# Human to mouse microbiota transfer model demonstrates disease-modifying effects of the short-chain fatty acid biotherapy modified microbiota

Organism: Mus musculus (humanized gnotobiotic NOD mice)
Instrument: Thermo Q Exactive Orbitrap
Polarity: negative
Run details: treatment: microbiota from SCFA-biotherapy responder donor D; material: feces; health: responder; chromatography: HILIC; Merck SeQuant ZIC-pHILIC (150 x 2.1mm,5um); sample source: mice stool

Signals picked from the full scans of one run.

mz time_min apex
292.1400 9.36 1.4e6
327.1321 9.36 1.2e6
345.1782 9.36 9.5e5
453.1006 9.36 7.7e5
191.0824 9.36 6.2e5
414.1404 9.36 4.3e5
273.0609 9.38 2.1e6
223.0639 9.38 1.7e6
174.0770 9.38 1.5e6
135.0307 9.38 1.0e6
138.0559 9.38 9.9e5
313.0531 9.38 4.1e5
271.0939 9.38 3.6e5
598.1484 9.39 1.9e6
284.1257 9.39 4.0e5
269.1378 9.39 3.5e5
116.0715 9.41 1.1e6
799.1712 9.41 5.2e5
399.0816 9.42 1.8e6
215.0666 9.42 5.1e5
332.0773 9.44 1.9e6
121.0581 9.44 1.5e6
371.0764 9.44 1.4e6
301.1398 9.44 9.5e5
173.0930 9.44 7.3e5
428.1782 9.44 5.8e5
168.0215 9.44 3.4e5
121.0293 9.45 2.0e6
271.1301 9.45 6.0e5
225.0403 9.45 5.9e5
123.0562 9.45 4.8e5
153.0376 9.45 4.8e5
159.0773 9.45 4.7e5
316.0341 9.45 4.6e5
192.0666 9.45 3.5e5
204.0510 9.47 1.6e6
213.0516 9.47 1.4e6
213.0879 9.47 1.4e6
166.0539 9.47 1.1e6
267.0474 9.47 9.2e5
122.0659 9.47 7.5e5
240.0278 9.47 7.0e5
358.1137 9.47 6.2e5
353.1712 9.47 5.3e5
313.1148 9.47 4.0e5
313.0920 9.47 3.6e5
223.1084 9.48 1.5e6
399.5838 9.48 8.3e5
337.1401 9.48 5.1e5
413.1652 9.48 4.9e5
333.0799 9.48 3.6e5
126.0195 9.50 2.1e6
275.0712 9.50 1.2e6
407.1115 9.50 4.4e5
214.1194 9.50 3.7e5
123.0450 9.51 1.2e6
163.0398 9.51 4.7e5
185.1056 9.51 4.6e5
197.0317 9.51 4.2e5
222.0880 9.51 3.4e5
381.1303 9.53 5.5e5
239.0672 9.53 4.4e5
249.0981 9.53 4.2e5
154.0144 9.53 3.6e5
246.0980 9.54 2.5e6
145.0505 9.54 1.4e6
372.1887 9.54 1.2e6
201.0226 9.54 4.7e5
261.0979 9.54 4.3e5
180.0333 9.54 4.3e5
226.0826 9.54 4.0e5
164.0577 9.56 3.1e6
255.0872 9.56 2.0e6
221.0454 9.56 1.0e6
392.1461 9.56 6.8e5
334.1406 9.56 4.6e5
334.1044 9.56 4.5e5
258.0621 9.56 3.5e5
278.0699 9.57 3.0e6
208.0283 9.57 1.9e6
499.1663 9.57 1.7e6
323.1364 9.57 1.4e6
201.0515 9.57 1.0e6
306.1008 9.57 9.9e5
198.0234 9.57 6.8e5
110.0245 9.57 6.2e5
386.2041 9.57 5.9e5
359.0983 9.57 5.0e5
177.5694 9.57 4.5e5
350.1086 9.57 4.4e5
307.1029 9.57 4.4e5
428.5883 9.57 3.6e5
377.1556 9.57 3.6e5
233.0123 9.59 1.2e6
307.1296 9.59 1.1e6
151.0398 9.59 6.5e5
341.1342 9.59 6.0e5
274.1411 9.59 5.9e5
413.0801 9.59 5.2e5
428.0851 9.59 4.0e5
294.0981 9.59 3.4e5
403.1718 9.60 1.5e6
162.0229 9.60 1.3e6
209.0546 9.60 1.1e6
262.1116 9.60 6.7e5
161.0647 9.60 5.5e5
125.0355 9.62 6.9e5
107.0501 9.62 5.2e5
279.1349 9.62 3.7e5
214.0356 9.63 8.2e5
383.1569 9.63 5.5e5
413.5816 9.63 3.4e5
133.0505 9.65 2.5e6
175.0246 9.65 2.0e6
356.1466 9.65 1.4e6
190.0719 9.65 1.0e6
206.0127 9.65 7.8e5
449.1299 9.65 6.3e5
100.0039 9.65 3.4e5
410.1557 9.65 3.4e5
302.0870 9.66 1.0e6
273.0878 9.66 8.3e5
276.0503 9.66 8.2e5
234.0982 9.68 1.7e6
245.0667 9.68 1.4e6
139.0512 9.69 9.1e5
343.1308 9.69 5.1e5
203.1036 9.71 1.3e6
198.0878 9.71 8.8e5
110.9578 9.71 5.9e5
336.1308 9.71 4.3e5
256.1188 9.71 3.8e5
236.0675 9.71 3.7e5
192.0665 9.71 3.5e5
210.0880 9.71 3.4e5
236.0563 9.72 1.2e6
191.0196 9.72 7.5e5
247.0709 9.72 4.0e5
390.1310 9.72 3.8e5
191.0018 9.74 1.3e6
176.9861 9.74 9.4e5
231.1237 9.74 5.2e5
206.1032 9.74 4.9e5
201.0878 9.74 3.5e5
245.0933 9.76 3.2e6
342.1666 9.76 1.6e6
220.0364 9.77 4.6e5
116.0351 9.77 4.3e5
315.1197 9.79 1.2e6
254.1026 9.79 1.1e6
170.0458 9.79 6.6e5
375.1192 9.79 6.0e5
358.1976 9.79 4.9e5
368.1462 9.79 4.4e5
291.1086 9.80 7.6e5
197.1182 9.80 4.1e5
204.0307 9.80 3.9e5
314.1233 9.80 3.8e5
357.1444 9.80 3.7e5
451.0657 9.82 1.4e6
568.1376 9.82 1.2e6
258.0512 9.82 1.1e6
220.0642 9.82 7.5e5
341.0510 9.82 5.8e5
651.3098 9.82 5.2e5
498.1349 9.82 4.8e5
156.0302 9.82 4.6e5
262.0580 9.83 6.7e5
460.1200 9.83 5.5e5
271.0457 9.83 4.2e5
343.1017 9.85 4.4e5
316.1032 9.85 3.8e5
305.0361 9.85 3.7e5
343.1698 9.85 3.5e5
176.0562 9.86 3.3e6
306.0574 9.86 9.7e5
282.0288 9.86 6.2e5
408.1407 9.86 3.8e5
160.0402 9.86 3.8e5
324.0228 9.86 3.7e5
251.1035 9.88 1.3e6
279.0384 9.88 8.9e5
327.0441 9.88 7.4e5
301.0353 9.88 5.3e5
281.0350 9.88 3.5e5
282.0968 9.88 3.4e5
220.0822 9.89 1.9e6
265.0442 9.89 1.5e6
184.0725 9.89 9.6e5
284.1131 9.89 5.2e5
164.0846 9.89 4.8e5
149.0453 9.89 4.6e5
246.0451 9.89 4.2e5
156.0776 9.89 3.9e5
369.1119 9.89 3.5e5
304.1028 9.91 7.1e5
361.1135 9.92 2.5e6
147.0449 9.92 1.2e6
349.1139 9.92 7.7e5
210.9914 9.92 6.4e5
